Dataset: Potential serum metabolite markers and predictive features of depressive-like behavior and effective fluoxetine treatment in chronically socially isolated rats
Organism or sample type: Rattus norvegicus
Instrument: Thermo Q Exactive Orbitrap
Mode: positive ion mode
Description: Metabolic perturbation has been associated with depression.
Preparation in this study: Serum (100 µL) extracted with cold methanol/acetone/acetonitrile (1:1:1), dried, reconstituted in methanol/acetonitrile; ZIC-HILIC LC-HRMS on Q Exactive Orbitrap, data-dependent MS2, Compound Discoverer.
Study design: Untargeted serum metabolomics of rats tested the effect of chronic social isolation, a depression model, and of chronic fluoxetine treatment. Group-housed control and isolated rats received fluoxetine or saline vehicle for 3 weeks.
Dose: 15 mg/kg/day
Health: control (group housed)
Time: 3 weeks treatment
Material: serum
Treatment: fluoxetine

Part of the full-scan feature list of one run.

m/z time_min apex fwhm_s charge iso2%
71.0484 7.49 1.1e5 10 - -
254.1365 7.49 7.8e4 17 - -
300.1797 7.49 7.5e4 17 - -
125.1070 7.49 7.4e4 63 - -
171.1375 7.49 7.1e4 33 - -
201.9905 7.49 6.3e4 23 - -
133.0627 7.49 5.2e4 80 - -
840.5698 7.49 4.9e4 17 - -
122.0841 7.49 3.6e4 186 - -
131.0894 7.49 3.6e4 27 - -
169.0968 7.49 3.4e4 37 - -
356.2420 7.55 1.1e6 10 - -
232.1443 7.55 6.3e5 13 - -
335.0208 7.55 3.8e5 13 - -
414.9775 7.55 3.7e5 13 - -
258.1341 7.55 3.6e5 20 - -
99.0914 7.55 3.0e5 13 - -
83.0518 7.55 2.5e5 17 - -
83.0802 7.55 1.6e5 67 - -
110.5214 7.55 1.1e5 27 - -
287.2357 7.55 9.6e4 23 - -
83.0712 7.55 7.7e4 40 - -
100.1115 7.55 6.4e4 27 - -
153.1018 7.55 6.2e4 30 - -
281.1489 7.55 5.9e4 30 - -
124.0584 7.55 5.7e4 50 - -
197.1278 7.55 5.5e4 17 - -
169.9768 7.55 4.9e4 23 - -
137.9981 7.55 4.6e4 20 - -
158.0961 7.55 4.1e4 64 - -
136.1118 7.55 2.9e4 20 - -
84.0805 7.60 1.3e6 120 - -
319.1643 7.60 1.2e6 10 - -
476.2759 7.60 7.8e5 20 1 -
459.2494 7.60 6.2e5 20 1 -
184.1329 7.60 3.2e5 10 - -
332.2432 7.60 2.4e5 13 - -
194.1170 7.60 1.7e5 60 - -
156.0651 7.60 1.6e5 30 - -
788.5409 7.60 1.6e5 13 - -
83.0696 7.60 1.5e5 17 - -
441.2390 7.60 1.4e5 20 - -
109.5213 7.60 1.0e5 80 - -
790.5558 7.60 8.4e4 13 - -
210.1120 7.60 7.2e4 33 - -
220.0997 7.60 6.5e4 23 - -
168.1227 7.60 4.6e4 40 - -
100.0721 7.60 4.4e4 33 - -
200.1277 7.66 3.3e5 13 - -
435.2494 7.66 2.9e5 17 1 -
114.0911 7.66 1.9e5 100 - -
417.2388 7.66 1.7e5 23 - -
150.0546 7.66 1.4e5 47 - -
111.0200 7.66 1.1e5 57 - -
127.0863 7.66 9.8e4 30 - -
226.1069 7.66 8.0e4 23 - -
223.9877 7.66 7.6e4 63 - -
453.2794 7.66 7.2e4 13 - -
172.1328 7.66 6.2e4 17 - -
120.0652 7.66 5.9e4 50 - -
235.0893 7.66 5.7e4 33 - -
230.2473 7.66 4.9e4 83 - -
371.3144 7.66 4.8e4 61 - -
148.0601 7.66 4.5e4 26 - -
251.1845 7.66 4.3e4 37 - -
256.1746 7.66 3.2e4 27 - -
204.0863 7.71 9.2e5 13 - -
128.0703 7.71 8.1e5 17 - -
123.0550 7.71 7.3e5 53 - -
222.0967 7.71 6.5e5 13 - -
156.1017 7.71 6.3e5 13 - -
88.0391 7.71 5.9e5 63 - -
208.1208 7.71 4.9e5 10 - -
186.0757 7.71 4.7e5 13 - -
64.0158 7.71 3.6e5 20 - -
144.0653 7.71 3.5e5 17 - -
138.0547 7.71 3.4e5 17 - -
257.9315 7.71 2.3e5 13 - -
83.0682 7.71 2.2e5 46 - -
259.9296 7.71 1.9e5 13 - -
122.0267 7.71 1.8e5 74 - -
69.0447 7.71 1.7e5 63 - -
168.0651 7.71 1.5e5 50 - -
124.0391 7.71 1.3e5 107 - -
218.9032 7.71 1.2e5 13 - -
256.2991 7.71 1.2e5 70 - -
94.0650 7.71 1.1e5 17 - -
216.9052 7.71 1.0e5 13 - -
225.1594 7.71 8.8e4 13 - -
119.0894 7.71 8.0e4 77 - -
330.2267 7.71 7.8e4 13 - -
80.0495 7.71 7.7e4 124 - -
393.2384 7.71 7.4e4 33 - -
126.0660 7.71 7.1e4 43 - -
96.0441 7.71 4.4e4 13 - -
73.0759 7.77 4.3e5 13 - -
311.1592 7.77 2.2e5 17 - -
182.0479 7.77 1.6e5 13 - -
134.0598 7.77 5.5e4 33 - -
176.0736 7.82 1.5e6 13 - -
